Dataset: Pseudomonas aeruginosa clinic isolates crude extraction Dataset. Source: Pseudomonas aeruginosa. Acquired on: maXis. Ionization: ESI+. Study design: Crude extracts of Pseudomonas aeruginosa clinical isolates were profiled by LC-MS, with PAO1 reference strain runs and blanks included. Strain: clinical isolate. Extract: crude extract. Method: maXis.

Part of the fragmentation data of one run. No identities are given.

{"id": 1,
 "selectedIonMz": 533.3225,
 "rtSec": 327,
 "peaks": [[258.141, 4], [258.177, 10], [260.158, 10], [261.165, 3], [270.179, 28], [271.181, 21], [272.161, 4], [272.187, 6], [274.173, 100], [275.175, 16]]}

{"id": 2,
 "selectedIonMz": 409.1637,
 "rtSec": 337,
 "peaks": [[321.201, 55], [322.201, 24], [332.854, 26], [334.858, 26], [339.212, 100], [340.216, 18], [350.867, 27], [357.221, 19], [370.870, 41], [409.165, 67]]}

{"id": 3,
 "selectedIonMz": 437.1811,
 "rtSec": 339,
 "peaks": [[147.114, 5], [258.031, 3], [278.314, 4], [303.113, 6], [335.157, 4], [336.272, 3], [338.673, 4], [366.694, 4], [405.660, 3], [437.181, 100]]}

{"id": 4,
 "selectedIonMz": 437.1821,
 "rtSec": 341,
 "peaks": [[231.942, 12], [261.905, 11], [288.091, 12], [304.994, 21], [335.150, 15], [361.158, 12], [391.877, 11], [422.116, 12], [435.257, 15], [437.182, 100]]}

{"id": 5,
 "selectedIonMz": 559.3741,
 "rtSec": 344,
 "peaks": [[270.178, 49], [271.181, 17], [272.193, 89], [273.198, 25], [284.192, 13], [285.196, 18], [288.188, 100], [289.191, 20], [292.158, 11], [294.174, 8]]}

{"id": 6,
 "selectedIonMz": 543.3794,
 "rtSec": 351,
 "peaks": [[238.765, 2], [260.154, 2], [270.178, 27], [271.181, 10], [272.194, 100], [273.195, 34], [274.199, 5], [284.188, 3], [286.170, 3], [368.880, 2]]}

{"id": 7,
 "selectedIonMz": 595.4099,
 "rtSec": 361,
 "peaks": [[284.196, 5], [286.205, 3], [296.192, 12], [298.208, 100], [299.211, 23], [302.204, 2], [314.203, 5]]}

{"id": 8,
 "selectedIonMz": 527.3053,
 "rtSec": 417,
 "peaks": [[211.123, 35], [242.144, 28], [270.179, 24], [357.177, 67], [381.249, 41], [382.250, 29], [509.301, 21], [511.321, 23], [525.337, 28], [527.306, 100]]}

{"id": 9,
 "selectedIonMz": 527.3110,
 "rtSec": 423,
 "peaks": [[270.180, 14], [313.094, 15], [314.097, 20], [341.117, 15], [357.180, 19], [381.248, 15], [509.303, 100], [510.304, 66], [511.312, 18], [527.306, 44]]}

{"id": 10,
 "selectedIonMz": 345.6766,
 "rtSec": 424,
 "peaks": [[117.055, 24], [129.050, 26], [135.112, 25], [161.959, 37], [179.969, 58], [255.082, 38], [273.093, 49], [309.949, 28], [329.114, 24], [343.233, 100]]}

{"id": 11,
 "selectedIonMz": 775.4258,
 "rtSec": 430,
 "peaks": [[159.006, 18], [313.173, 13], [399.206, 100], [400.207, 36], [401.206, 18], [421.028, 51], [422.027, 21], [439.039, 16], [463.073, 17], [630.419, 13]]}

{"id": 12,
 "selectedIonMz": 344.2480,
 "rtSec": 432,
 "peaks": [[159.059, 16], [175.056, 47], [182.005, 16], [183.004, 16], [188.062, 17], [189.048, 20], [211.063, 16], [250.867, 16], [342.233, 100], [344.247, 93]]}

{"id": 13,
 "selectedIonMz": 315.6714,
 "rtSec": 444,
 "peaks": [[129.048, 47], [175.057, 100], [181.051, 55], [185.006, 58], [227.090, 91], [231.890, 47], [237.111, 70], [255.122, 74], [294.906, 54], [313.923, 55]]}

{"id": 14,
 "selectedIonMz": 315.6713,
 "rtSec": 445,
 "peaks": [[158.991, 36], [175.057, 42], [187.033, 35], [188.063, 100], [217.072, 34], [219.146, 34], [227.084, 87], [245.035, 42], [255.115, 68], [274.178, 37]]}

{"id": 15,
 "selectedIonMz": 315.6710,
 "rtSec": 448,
 "peaks": [[111.042, 97], [146.057, 95], [176.963, 73], [186.051, 76], [194.896, 83], [214.912, 73], [219.921, 77], [227.094, 100], [273.130, 94], [313.188, 95]]}

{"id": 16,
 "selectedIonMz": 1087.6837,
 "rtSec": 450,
 "peaks": [[135.001, 3], [263.788, 3], [276.085, 3], [380.107, 3], [387.303, 4], [463.534, 3], [555.335, 100], [556.340, 41], [557.340, 11], [797.545, 3]]}

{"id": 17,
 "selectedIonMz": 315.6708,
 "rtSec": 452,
 "peaks": [[120.046, 63], [167.867, 64], [189.073, 60], [192.115, 60], [203.021, 62], [227.093, 74], [263.059, 64], [271.042, 61], [277.912, 79], [313.195, 100]]}

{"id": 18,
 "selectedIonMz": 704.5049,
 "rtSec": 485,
 "peaks": [[155.006, 8], [226.942, 8], [265.251, 9], [286.355, 8], [439.183, 9], [563.489, 100], [564.493, 47], [610.724, 8], [659.268, 10], [660.267, 9]]}

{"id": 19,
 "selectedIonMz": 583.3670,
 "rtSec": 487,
 "peaks": [[224.168, 11], [239.158, 12], [269.002, 11], [358.183, 11], [385.210, 19], [386.210, 12], [398.834, 12], [437.312, 52], [438.315, 12], [583.367, 100]]}

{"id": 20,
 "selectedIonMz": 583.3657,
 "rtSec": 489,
 "peaks": [[179.137, 8], [211.080, 12], [239.154, 33], [332.987, 7], [385.207, 23], [397.806, 9], [437.309, 30], [438.316, 19], [449.784, 7], [583.365, 100]]}

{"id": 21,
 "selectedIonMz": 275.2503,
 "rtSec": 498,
 "peaks": [[74.879, 12], [107.081, 12], [128.036, 12], [153.805, 12], [159.065, 12], [162.045, 12], [175.055, 100], [176.062, 19], [188.062, 29], [210.907, 12]]}

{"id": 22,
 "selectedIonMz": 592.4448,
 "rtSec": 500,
 "peaks": [[295.186, 74], [296.189, 25], [313.201, 100], [314.195, 25], [314.227, 17], [322.208, 19], [331.209, 79], [332.204, 31], [349.211, 17], [404.259, 17]]}

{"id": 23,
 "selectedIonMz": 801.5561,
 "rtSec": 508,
 "peaks": [[341.228, 8], [359.234, 6], [397.250, 12], [415.262, 20], [443.256, 100], [444.259, 32], [445.260, 5], [461.267, 15], [681.517, 12], [682.522, 5]]}

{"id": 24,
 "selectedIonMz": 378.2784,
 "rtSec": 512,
 "peaks": [[69.939, 51], [97.956, 46], [223.054, 45], [245.153, 62], [254.159, 55], [295.067, 47], [324.231, 69], [336.863, 52], [341.300, 84], [359.234, 100]]}

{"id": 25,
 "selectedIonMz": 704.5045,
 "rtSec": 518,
 "peaks": [[227.957, 8], [229.148, 7], [265.242, 11], [373.082, 7], [487.672, 7], [562.553, 7], [563.488, 100], [564.492, 50], [565.484, 17], [566.501, 9]]}

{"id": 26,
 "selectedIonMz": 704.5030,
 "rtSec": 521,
 "peaks": [[139.144, 6], [225.214, 8], [226.945, 7], [227.138, 6], [280.255, 6], [468.154, 6], [516.772, 6], [563.486, 100], [564.494, 26], [565.494, 16]]}

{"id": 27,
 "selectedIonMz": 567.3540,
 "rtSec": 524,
 "peaks": [[158.956, 7], [226.944, 10], [277.169, 100], [278.174, 18], [279.061, 8], [279.180, 18], [327.151, 87], [328.157, 21], [329.152, 11], [567.359, 11]]}

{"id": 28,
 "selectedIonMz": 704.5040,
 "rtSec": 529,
 "peaks": [[226.946, 14], [233.234, 5], [268.257, 8], [277.168, 10], [285.238, 5], [548.228, 5], [563.487, 100], [564.491, 56], [565.493, 20], [566.509, 10]]}

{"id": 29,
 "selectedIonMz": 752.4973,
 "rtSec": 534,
 "peaks": [[101.987, 14], [164.004, 83], [441.209, 15], [589.504, 15], [590.504, 21], [611.486, 28], [612.483, 15], [709.457, 33], [710.458, 25], [752.501, 100]]}

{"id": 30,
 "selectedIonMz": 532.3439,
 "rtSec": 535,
 "peaks": [[173.069, 7], [229.151, 9], [235.124, 11], [238.092, 8], [449.801, 9], [472.740, 9], [480.469, 11], [529.371, 10], [530.312, 8], [532.344, 100]]}

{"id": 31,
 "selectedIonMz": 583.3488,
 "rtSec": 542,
 "peaks": [[56.062, 3], [178.156, 2], [308.901, 3], [401.181, 4], [415.156, 3], [485.145, 2], [520.174, 3], [531.531, 3], [563.554, 2], [583.347, 100]]}

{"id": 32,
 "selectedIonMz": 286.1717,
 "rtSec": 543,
 "peaks": [[146.054, 20], [172.070, 14], [174.050, 25], [175.056, 84], [176.060, 14], [186.049, 100], [187.052, 21], [188.063, 53], [189.071, 18], [286.170, 69]]}

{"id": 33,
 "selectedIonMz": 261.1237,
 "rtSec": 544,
 "peaks": [[114.894, 5], [119.929, 5], [130.921, 5], [133.046, 5], [146.056, 11], [147.064, 7], [175.057, 100], [176.059, 13], [188.066, 14], [247.126, 6]]}

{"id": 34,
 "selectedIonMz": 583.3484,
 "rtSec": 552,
 "peaks": [[152.997, 8], [243.939, 9], [258.089, 8], [330.879, 10], [401.179, 12], [484.891, 8], [522.346, 13], [546.372, 10], [580.709, 8], [583.349, 100]]}

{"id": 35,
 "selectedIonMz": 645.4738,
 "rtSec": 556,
 "peaks": [[158.962, 11], [276.154, 11], [330.125, 11], [330.891, 12], [337.875, 10], [398.868, 15], [505.329, 10], [620.059, 12], [642.916, 10], [645.469, 100]]}

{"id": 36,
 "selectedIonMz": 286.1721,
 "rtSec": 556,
 "peaks": [[146.056, 14], [175.058, 100], [186.049, 90], [187.054, 24], [188.067, 14], [189.068, 25], [200.065, 16], [201.069, 14], [202.077, 17], [286.172, 57]]}

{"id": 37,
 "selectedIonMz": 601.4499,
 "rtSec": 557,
 "peaks": [[213.029, 5], [257.064, 8], [328.209, 8], [330.870, 5], [335.259, 6], [389.197, 5], [392.283, 6], [397.128, 5], [599.325, 6], [601.450, 100]]}

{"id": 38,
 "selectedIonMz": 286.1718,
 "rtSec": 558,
 "peaks": [[146.054, 26], [147.060, 13], [162.047, 13], [175.057, 100], [176.063, 18], [186.050, 75], [187.051, 27], [188.062, 27], [202.079, 17], [286.171, 41]]}

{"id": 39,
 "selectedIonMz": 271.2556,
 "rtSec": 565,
 "peaks": [[95.107, 25], [134.999, 26], [159.062, 74], [162.048, 29], [168.072, 25], [172.074, 29], [184.069, 28], [185.080, 100], [214.085, 27], [225.125, 30]]}

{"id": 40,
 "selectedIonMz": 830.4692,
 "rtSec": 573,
 "peaks": [[184.063, 4], [441.285, 6], [443.236, 4], [443.291, 4], [581.261, 4], [634.762, 4], [762.482, 100], [763.482, 39], [764.484, 19], [765.488, 6]]}

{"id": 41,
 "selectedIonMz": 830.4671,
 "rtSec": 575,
 "peaks": [[389.146, 5], [689.518, 5], [724.862, 4], [734.528, 5], [737.398, 4], [762.374, 8], [762.482, 100], [762.708, 5], [763.488, 43], [764.486, 21]]}

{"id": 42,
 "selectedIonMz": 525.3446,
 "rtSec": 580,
 "peaks": [[235.159, 10], [263.189, 5], [285.143, 100], [286.143, 19], [287.140, 6], [312.166, 6], [313.173, 88], [314.175, 22], [315.173, 5], [525.344, 34]]}

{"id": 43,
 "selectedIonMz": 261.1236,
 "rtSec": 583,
 "peaks": [[146.054, 10], [147.062, 23], [175.058, 100], [176.035, 7], [176.062, 32], [188.064, 31], [242.752, 7], [247.123, 7], [248.141, 7], [261.125, 14]]}

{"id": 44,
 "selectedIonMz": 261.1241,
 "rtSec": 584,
 "peaks": [[133.047, 10], [148.062, 10], [156.020, 9], [175.058, 100], [176.060, 22], [188.064, 27], [189.067, 13], [245.115, 8], [248.134, 7], [261.127, 13]]}

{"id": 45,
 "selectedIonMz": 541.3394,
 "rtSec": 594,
 "peaks": [[132.978, 3], [322.855, 3], [330.104, 3], [341.207, 3], [373.155, 5], [401.188, 4], [414.444, 3], [498.826, 3], [539.332, 6], [541.339, 100]]}

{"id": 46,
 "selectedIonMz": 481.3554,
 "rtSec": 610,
 "peaks": [[235.156, 8], [246.985, 10], [263.190, 66], [264.192, 25], [312.170, 18], [313.172, 54], [314.172, 13], [314.197, 8], [479.296, 9], [481.354, 100]]}

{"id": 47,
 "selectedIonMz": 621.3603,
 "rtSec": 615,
 "peaks": [[109.147, 3], [186.182, 4], [263.191, 4], [292.105, 3], [313.171, 100], [314.176, 11], [315.171, 9], [553.374, 83], [554.378, 30], [555.377, 7]]}

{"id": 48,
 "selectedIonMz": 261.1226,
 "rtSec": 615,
 "peaks": [[98.122, 15], [159.089, 13], [162.983, 15], [175.013, 16], [175.059, 100], [176.068, 15], [176.125, 13], [188.065, 47], [242.145, 12], [261.122, 14]]}

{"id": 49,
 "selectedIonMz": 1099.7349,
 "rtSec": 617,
 "peaks": [[329.145, 3], [430.899, 3], [553.372, 6], [569.349, 100], [570.350, 31], [571.349, 18], [572.351, 4]]}

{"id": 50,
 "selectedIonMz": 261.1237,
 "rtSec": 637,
 "peaks": [[146.056, 17], [147.065, 26], [148.064, 12], [171.005, 10], [175.057, 100], [176.033, 10], [176.061, 18], [188.063, 16], [189.072, 14], [261.124, 15]]}

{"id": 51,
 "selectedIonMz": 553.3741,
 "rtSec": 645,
 "peaks": [[112.007, 6], [226.945, 13], [260.157, 6], [263.191, 7], [299.908, 6], [313.171, 100], [314.172, 17], [316.182, 8], [551.338, 10], [553.373, 26]]}

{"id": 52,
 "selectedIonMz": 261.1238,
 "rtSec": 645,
 "peaks": [[71.956, 15], [146.053, 25], [147.062, 16], [174.049, 22], [174.960, 14], [175.057, 100], [176.061, 36], [188.066, 37], [246.115, 20], [261.121, 36]]}

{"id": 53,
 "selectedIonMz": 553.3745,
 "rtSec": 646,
 "peaks": [[226.943, 9], [260.159, 8], [263.190, 19], [312.876, 7], [313.173, 100], [314.175, 25], [315.168, 12], [550.400, 10], [551.338, 21], [553.374, 20]]}

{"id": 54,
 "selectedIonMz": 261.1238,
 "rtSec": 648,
 "peaks": [[146.053, 15], [147.064, 24], [161.163, 12], [175.057, 100], [176.060, 18], [188.064, 36], [224.231, 12], [248.123, 14], [259.120, 11], [261.126, 20]]}

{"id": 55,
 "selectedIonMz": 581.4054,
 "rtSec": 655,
 "peaks": [[226.943, 64], [242.919, 22], [263.187, 30], [265.140, 15], [308.892, 21], [312.871, 15], [313.172, 99], [314.174, 32], [341.202, 100], [581.403, 65]]}

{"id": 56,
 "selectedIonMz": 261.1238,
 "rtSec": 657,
 "peaks": [[133.049, 18], [146.060, 15], [147.062, 11], [175.056, 100], [176.058, 33], [177.063, 13], [188.063, 38], [190.085, 13], [234.795, 10], [261.123, 22]]}

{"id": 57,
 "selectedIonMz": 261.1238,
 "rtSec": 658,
 "peaks": [[147.064, 23], [175.056, 100], [176.063, 11], [177.070, 8], [188.065, 11], [189.074, 11], [194.991, 8], [245.013, 8], [248.120, 11], [261.124, 17]]}

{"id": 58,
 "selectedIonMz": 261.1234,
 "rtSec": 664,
 "peaks": [[94.120, 9], [130.060, 10], [146.054, 12], [147.063, 15], [175.057, 100], [176.061, 35], [219.117, 9], [221.771, 11], [243.199, 9], [261.126, 16]]}

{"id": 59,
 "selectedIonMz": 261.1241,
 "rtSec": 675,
 "peaks": [[133.049, 10], [147.062, 15], [148.073, 9], [175.057, 100], [176.060, 14], [188.067, 20], [189.069, 23], [190.075, 9], [236.230, 9], [261.124, 25]]}

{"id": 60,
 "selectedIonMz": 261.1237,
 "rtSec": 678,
 "peaks": [[107.908, 13], [118.067, 16], [147.061, 18], [158.057, 15], [162.045, 17], [162.854, 14], [175.057, 100], [188.068, 25], [189.076, 20], [261.123, 77]]}

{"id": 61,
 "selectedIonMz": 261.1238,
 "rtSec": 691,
 "peaks": [[58.066, 9], [133.049, 9], [147.067, 25], [175.057, 100], [176.063, 25], [188.064, 12], [204.091, 9], [246.104, 9], [247.114, 9], [261.123, 21]]}

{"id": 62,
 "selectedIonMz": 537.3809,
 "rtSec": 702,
 "peaks": [[129.984, 5], [158.962, 6], [197.975, 4], [198.974, 4], [200.946, 6], [226.941, 12], [326.895, 4], [525.235, 4], [535.335, 6], [537.379, 100]]}

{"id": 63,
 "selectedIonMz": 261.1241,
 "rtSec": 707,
 "peaks": [[104.053, 19], [146.057, 33], [169.068, 21], [174.049, 19], [175.055, 100], [176.062, 31], [189.071, 36], [226.943, 18], [245.126, 22], [261.122, 64]]}

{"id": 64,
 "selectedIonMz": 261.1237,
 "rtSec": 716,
 "peaks": [[106.108, 13], [146.054, 23], [147.063, 30], [163.174, 13], [175.057, 100], [176.063, 50], [188.067, 32], [245.113, 23], [248.125, 20], [261.123, 37]]}

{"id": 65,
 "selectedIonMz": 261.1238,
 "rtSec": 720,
 "peaks": [[54.046, 10], [175.058, 100], [176.059, 14], [188.064, 14], [189.087, 11], [227.165, 11], [245.111, 11], [246.111, 11], [247.123, 10], [261.123, 27]]}

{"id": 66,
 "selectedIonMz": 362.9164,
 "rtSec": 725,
 "peaks": [[90.972, 28], [111.026, 15], [158.958, 100], [192.165, 12], [224.824, 11], [235.124, 12], [300.283, 14], [300.880, 15], [361.218, 13], [361.252, 15]]}

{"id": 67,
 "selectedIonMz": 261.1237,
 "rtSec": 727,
 "peaks": [[140.007, 19], [146.056, 53], [149.988, 18], [175.057, 100], [176.062, 56], [188.065, 35], [199.204, 18], [237.203, 18], [248.120, 25], [261.123, 51]]}

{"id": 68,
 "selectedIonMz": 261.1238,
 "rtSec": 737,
 "peaks": [[146.055, 15], [147.062, 11], [175.057, 100], [176.061, 28], [177.072, 11], [186.047, 11], [188.066, 15], [200.098, 11], [220.993, 11], [261.125, 46]]}

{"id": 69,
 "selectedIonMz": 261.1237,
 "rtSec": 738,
 "peaks": [[174.046, 25], [175.057, 100], [176.056, 26], [177.064, 17], [188.065, 47], [189.071, 26], [191.843, 15], [233.094, 15], [248.126, 16], [261.124, 49]]}

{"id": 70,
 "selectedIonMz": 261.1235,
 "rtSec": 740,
 "peaks": [[135.082, 20], [159.041, 22], [159.064, 16], [168.189, 21], [175.057, 100], [176.061, 31], [188.066, 41], [233.113, 22], [249.126, 25], [261.124, 33]]}

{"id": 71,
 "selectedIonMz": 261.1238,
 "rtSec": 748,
 "peaks": [[146.064, 12], [147.061, 10], [172.073, 11], [175.056, 100], [188.064, 26], [189.072, 16], [200.076, 10], [232.105, 10], [233.110, 10], [261.127, 23]]}

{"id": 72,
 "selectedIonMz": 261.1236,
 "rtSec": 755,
 "peaks": [[146.057, 13], [147.060, 29], [159.059, 12], [161.047, 13], [175.057, 100], [176.061, 27], [187.125, 11], [232.211, 14], [249.128, 14], [261.125, 23]]}

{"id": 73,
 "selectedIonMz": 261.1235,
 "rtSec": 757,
 "peaks": [[99.115, 12], [131.067, 11], [146.053, 9], [147.062, 14], [175.056, 100], [176.061, 13], [188.065, 24], [245.107, 8], [247.141, 10], [248.124, 11]]}

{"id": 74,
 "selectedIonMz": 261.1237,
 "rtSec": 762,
 "peaks": [[130.066, 21], [146.054, 33], [175.058, 100], [176.060, 51], [188.064, 27], [211.806, 21], [245.110, 35], [248.126, 36], [259.208, 19], [261.124, 51]]}

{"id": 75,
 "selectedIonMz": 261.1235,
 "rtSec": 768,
 "peaks": [[93.054, 13], [142.009, 14], [146.053, 22], [147.061, 23], [175.057, 100], [176.063, 31], [188.067, 19], [234.110, 14], [245.115, 21], [247.132, 14]]}

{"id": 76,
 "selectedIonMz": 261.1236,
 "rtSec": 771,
 "peaks": [[57.079, 16], [147.063, 64], [161.047, 16], [174.792, 18], [175.057, 100], [176.061, 70], [188.068, 27], [247.115, 24], [248.125, 24], [261.123, 24]]}

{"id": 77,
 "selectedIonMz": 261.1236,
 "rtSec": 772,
 "peaks": [[147.066, 15], [162.083, 14], [175.057, 100], [176.063, 22], [177.067, 18], [188.063, 37], [200.073, 15], [245.109, 15], [259.122, 15], [261.124, 18]]}

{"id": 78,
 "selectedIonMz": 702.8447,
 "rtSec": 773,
 "peaks": [[158.960, 6], [226.945, 100], [227.950, 6], [292.956, 5], [294.929, 15], [362.916, 35], [363.921, 4], [430.902, 18], [566.873, 4], [637.456, 6]]}

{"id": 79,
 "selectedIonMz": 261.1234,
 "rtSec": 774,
 "peaks": [[132.039, 10], [147.062, 19], [162.049, 11], [175.056, 100], [176.064, 14], [188.065, 9], [191.878, 9], [246.108, 11], [259.154, 10], [261.124, 52]]}

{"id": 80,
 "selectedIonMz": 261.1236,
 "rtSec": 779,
 "peaks": [[117.877, 17], [147.062, 17], [170.093, 17], [175.058, 100], [176.063, 16], [189.067, 25], [189.087, 17], [220.089, 15], [230.061, 15], [261.121, 42]]}

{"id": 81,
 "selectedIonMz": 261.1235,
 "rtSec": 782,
 "peaks": [[105.031, 17], [146.054, 18], [163.133, 16], [175.059, 100], [176.064, 45], [187.052, 16], [245.121, 16], [247.088, 16], [248.122, 18], [261.120, 27]]}

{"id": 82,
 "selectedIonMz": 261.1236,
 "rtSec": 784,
 "peaks": [[76.057, 15], [102.926, 14], [132.918, 17], [148.108, 16], [175.057, 100], [188.066, 14], [234.101, 15], [247.110, 24], [259.125, 14], [261.121, 51]]}

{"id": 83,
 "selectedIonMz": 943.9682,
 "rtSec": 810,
 "peaks": [[248.033, 21], [411.820, 14], [582.787, 21], [586.745, 15], [660.208, 15], [700.853, 16], [719.613, 16], [800.652, 14], [891.589, 17], [943.968, 100]]}
